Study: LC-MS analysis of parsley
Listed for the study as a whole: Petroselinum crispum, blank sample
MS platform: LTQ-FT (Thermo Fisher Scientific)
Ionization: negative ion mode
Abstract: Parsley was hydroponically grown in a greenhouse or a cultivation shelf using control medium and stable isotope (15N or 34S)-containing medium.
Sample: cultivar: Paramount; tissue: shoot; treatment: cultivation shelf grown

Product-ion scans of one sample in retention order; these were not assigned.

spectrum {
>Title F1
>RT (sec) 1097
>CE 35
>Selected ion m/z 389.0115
mass	Relative intensity
175.0238	1.000
190.9479	0.024
212.9955	0.025
285.2281	0.022
341.0999	0.113
342.1854	0.905
343.2097	0.718
371.2538	0.034
}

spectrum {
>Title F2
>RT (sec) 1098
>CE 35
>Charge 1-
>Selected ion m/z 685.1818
mass	Relative intensity
345.0214	0.067
521.0779	0.122
522.1966	0.071
540.1777	0.121
581.1384	0.071
582.2037	0.103
625.3618	0.169
626.2689	0.100
667.2440	0.219
668.2831	1.000
}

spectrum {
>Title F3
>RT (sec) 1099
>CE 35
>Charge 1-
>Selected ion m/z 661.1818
mass	Relative intensity
453.1760	0.104
471.3297	0.748
495.3102	0.075
513.2516	0.164
567.2936	0.158
585.3590	0.433
601.3886	0.121
619.3432	0.159
629.3438	1.000
643.3393	0.295
}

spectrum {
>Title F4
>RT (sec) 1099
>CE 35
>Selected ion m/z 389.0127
mass	Relative intensity
114.8490	0.018
174.9955	1.000
191.0867	0.018
260.0196	0.016
290.9742	0.023
328.7237	0.019
341.2983	0.089
342.1972	0.776
343.2438	0.814
371.1666	0.019
}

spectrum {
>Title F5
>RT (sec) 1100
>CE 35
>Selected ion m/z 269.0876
mass	Relative intensity
88.9403	0.020
133.0285	0.287
177.0195	0.032
197.0478	0.021
201.0845	0.031
207.0579	0.024
223.1571	1.000
225.1037	0.156
226.2239	0.021
227.0967	0.027
}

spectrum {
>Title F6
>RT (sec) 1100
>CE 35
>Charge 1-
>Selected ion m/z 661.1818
mass	Relative intensity
323.1956	0.167
471.3787	0.327
472.1429	0.254
473.3513	0.344
515.1884	0.190
587.3138	0.390
630.2586	0.769
631.2816	1.000
644.6840	0.188
645.3842	0.314
}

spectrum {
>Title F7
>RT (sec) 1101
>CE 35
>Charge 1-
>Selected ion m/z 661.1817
mass	Relative intensity
453.2405	0.090
471.2882	0.550
495.2846	0.072
513.2767	0.116
567.3322	0.132
585.2567	0.421
601.3779	0.105
619.4065	0.110
629.2803	1.000
643.3345	0.268
}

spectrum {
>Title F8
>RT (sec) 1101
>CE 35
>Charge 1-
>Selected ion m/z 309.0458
mass	Relative intensity
114.9683	0.054
128.0118	0.015
128.9987	0.066
133.0025	1.000
175.0217	0.174
256.0799	0.014
262.8044	0.015
291.0433	0.038
}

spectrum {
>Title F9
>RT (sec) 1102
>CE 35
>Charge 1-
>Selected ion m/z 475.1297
mass	Relative intensity
329.2072	0.120
343.9253	0.149
350.3007	0.289
374.8249	0.375
386.3469	1.000
388.2334	0.173
391.6739	0.803
415.9858	0.161
433.1799	0.171
457.9644	0.670
}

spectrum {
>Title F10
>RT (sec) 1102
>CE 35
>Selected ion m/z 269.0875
mass	Relative intensity
133.0318	0.284
148.8758	0.037
151.0635	0.039
163.0945	0.034
176.8428	0.036
183.1697	0.044
197.1491	0.026
201.1513	0.063
222.9666	1.000
225.1079	0.130
}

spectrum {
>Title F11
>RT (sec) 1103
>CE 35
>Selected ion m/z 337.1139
mass	Relative intensity
128.8756	0.771
133.0701	0.099
144.9758	0.108
186.9838	0.072
252.8962	0.096
263.1276	0.155
277.1357	0.387
286.1106	0.094
291.1282	0.673
319.2030	1.000
}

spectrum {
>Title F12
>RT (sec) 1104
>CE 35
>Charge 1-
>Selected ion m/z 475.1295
mass	Relative intensity
300.0078	0.606
312.9969	0.461
339.9447	0.194
347.1927	0.226
356.0945	0.504
372.3090	0.212
385.0085	0.360
389.1577	0.496
413.1989	0.727
457.8807	1.000
}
